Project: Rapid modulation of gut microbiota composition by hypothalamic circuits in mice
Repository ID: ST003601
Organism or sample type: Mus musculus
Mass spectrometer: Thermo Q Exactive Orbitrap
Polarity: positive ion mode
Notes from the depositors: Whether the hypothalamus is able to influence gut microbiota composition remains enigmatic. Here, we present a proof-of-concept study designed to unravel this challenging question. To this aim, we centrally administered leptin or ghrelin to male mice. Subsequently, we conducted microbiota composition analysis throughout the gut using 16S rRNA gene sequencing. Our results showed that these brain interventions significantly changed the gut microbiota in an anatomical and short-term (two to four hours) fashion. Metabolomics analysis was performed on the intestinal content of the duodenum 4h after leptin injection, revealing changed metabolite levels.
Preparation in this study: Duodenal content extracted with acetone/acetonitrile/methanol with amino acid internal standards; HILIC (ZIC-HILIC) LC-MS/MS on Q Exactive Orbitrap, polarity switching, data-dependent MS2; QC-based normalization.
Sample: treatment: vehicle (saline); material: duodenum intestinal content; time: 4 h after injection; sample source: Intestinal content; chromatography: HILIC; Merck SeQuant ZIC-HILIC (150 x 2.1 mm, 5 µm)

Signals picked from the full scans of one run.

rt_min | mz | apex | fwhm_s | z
9.10 | 83.0810 | 3.6e5 | 58 | -
9.10 | 168.0766 | 2.3e5 | 94 | -
9.10 | 143.0815 | 1.2e5 | 39 | -
9.10 | 86.0235 | 6.0e4 | 26 | -
9.16 | 468.3082 | 1.5e6 | 10 | -
9.16 | 61.0399 | 1.3e6 | 61 | -
9.16 | 158.0678 | 1.1e6 | 13 | -
9.16 | 155.0687 | 1.1e6 | 13 | -
9.16 | 172.0966 | 9.3e5 | 13 | -
9.16 | 151.0579 | 8.1e5 | 16 | -
9.16 | 82.0481 | 7.9e5 | 13 | -
9.16 | 64.0160 | 7.5e5 | 13 | -
9.16 | 147.0764 | 7.3e5 | 16 | -
9.16 | 175.1440 | 3.4e5 | 26 | -
9.16 | 304.1863 | 2.9e5 | 16 | -
9.16 | 219.1338 | 2.7e5 | 23 | -
9.16 | 559.3073 | 1.6e5 | 13 | -
9.16 | 467.2497 | 1.4e5 | 23 | -
9.16 | 486.2912 | 1.3e5 | 23 | -
9.16 | 140.0817 | 9.8e4 | 78 | -
9.16 | 357.3551 | 9.5e4 | 81 | -
9.16 | 256.1751 | 7.1e4 | 45 | -
9.16 | 377.3241 | 6.0e4 | 29 | -
9.16 | 396.2123 | 5.7e4 | 33 | -
9.21 | 120.0998 | 1.7e6 | 29 | -
9.21 | 145.1335 | 1.2e6 | 10 | -
9.21 | 120.1065 | 8.4e5 | 13 | -
9.21 | 121.0991 | 6.4e5 | 16 | -
9.21 | 120.1056 | 6.1e5 | 16 | -
9.21 | 331.1972 | 4.4e5 | 13 | -
9.21 | 168.0653 | 3.7e5 | 16 | -
9.21 | 502.2871 | 3.1e5 | 10 | -
9.21 | 187.1076 | 2.5e5 | 16 | -
9.21 | 83.0406 | 2.4e5 | 16 | -
9.21 | 130.0611 | 2.3e5 | 16 | -
9.21 | 120.1090 | 2.2e5 | 10 | -
9.21 | 506.3607 | 1.6e5 | 23 | -
9.21 | 226.1185 | 1.4e5 | 81 | -
9.21 | 516.3008 | 8.5e4 | 13 | -
9.21 | 179.0638 | 7.2e4 | 39 | -
9.21 | 95.0564 | 4.7e4 | 19 | -
9.26 | 137.0457 | 1.2e6 | 55 | -
9.26 | 161.0919 | 4.5e5 | 10 | -
9.26 | 120.0656 | 4.2e5 | 52 | -
9.26 | 120.1077 | 3.4e5 | 13 | -
9.26 | 352.1861 | 3.3e5 | 13 | -
9.26 | 144.0655 | 3.1e5 | 16 | -
9.26 | 189.1598 | 1.5e5 | 13 | -
9.26 | 120.1360 | 1.5e5 | 16 | -
9.26 | 138.0671 | 1.3e5 | 29 | -
9.26 | 213.9828 | 8.7e4 | 52 | -
9.26 | 195.0878 | 6.5e4 | 42 | -
9.26 | 117.1024 | 5.9e4 | 13 | -
9.26 | 358.1966 | 5.8e4 | 16 | -
9.32 | 177.0433 | 1.1e6 | 16 | -
9.32 | 713.0662 | 1.1e6 | 16 | -
9.32 | 179.0404 | 1.0e6 | 16 | -
9.32 | 711.0694 | 9.4e5 | 16 | -
9.32 | 715.0635 | 7.8e5 | 16 | -
9.32 | 74.0600 | 5.4e5 | 23 | -
9.32 | 198.0972 | 5.3e5 | 13 | -
9.32 | 60.0811 | 4.9e5 | 52 | -
9.32 | 709.0722 | 4.6e5 | 10 | -
9.32 | 88.0636 | 3.7e5 | 13 | -
9.32 | 181.0376 | 3.5e5 | 13 | -
9.32 | 281.1492 | 3.2e5 | 16 | -
9.32 | 338.0497 | 2.8e5 | 13 | -
9.32 | 340.0470 | 2.7e5 | 13 | -
9.32 | 285.0466 | 2.0e5 | 13 | -
9.32 | 336.0528 | 1.8e5 | 13 | -
9.32 | 81.0421 | 1.2e5 | 26 | -
9.32 | 174.1276 | 9.4e4 | 36 | -
9.32 | 114.0691 | 5.7e4 | 23 | -
9.37 | 261.1442 | 1.4e6 | 16 | 1
9.37 | 318.2018 | 6.4e5 | 13 | -
9.37 | 363.1691 | 1.4e5 | 19 | -
9.37 | 169.1334 | 1.1e5 | 33 | -
9.42 | 357.2128 | 6.2e5 | 26 | 1
9.42 | 407.2283 | 2.9e5 | 16 | -
9.42 | 717.3351 | 1.4e5 | 23 | -
9.42 | 305.1896 | 1.2e5 | 26 | -
9.42 | 488.2710 | 8.5e4 | 19 | -
9.42 | 70.0652 | 8.3e4 | 32 | -
9.42 | 228.1076 | 7.1e4 | 16 | -
9.48 | 204.1230 | 1.6e6 | 19 | -
9.48 | 334.1856 | 1.5e6 | 13 | -
9.48 | 147.0764 | 1.1e6 | 13 | -
9.48 | 202.1185 | 8.6e5 | 16 | -
9.48 | 160.0968 | 5.3e5 | 16 | -
9.48 | 446.2603 | 3.8e5 | 22 | 1
9.48 | 111.0554 | 3.2e5 | 39 | -
9.48 | 377.1845 | 3.1e5 | 13 | -
9.48 | 434.2064 | 2.6e5 | 13 | -
9.48 | 129.0658 | 2.4e5 | 129 | -
9.48 | 186.1125 | 2.3e5 | 13 | -
9.48 | 128.0817 | 2.1e5 | 32 | -
9.48 | 383.2282 | 1.9e5 | 22 | -
9.48 | 461.2598 | 1.9e5 | 39 | -
9.48 | 501.3031 | 1.3e5 | 23 | -
9.48 | 108.0575 | 1.1e5 | 78 | -
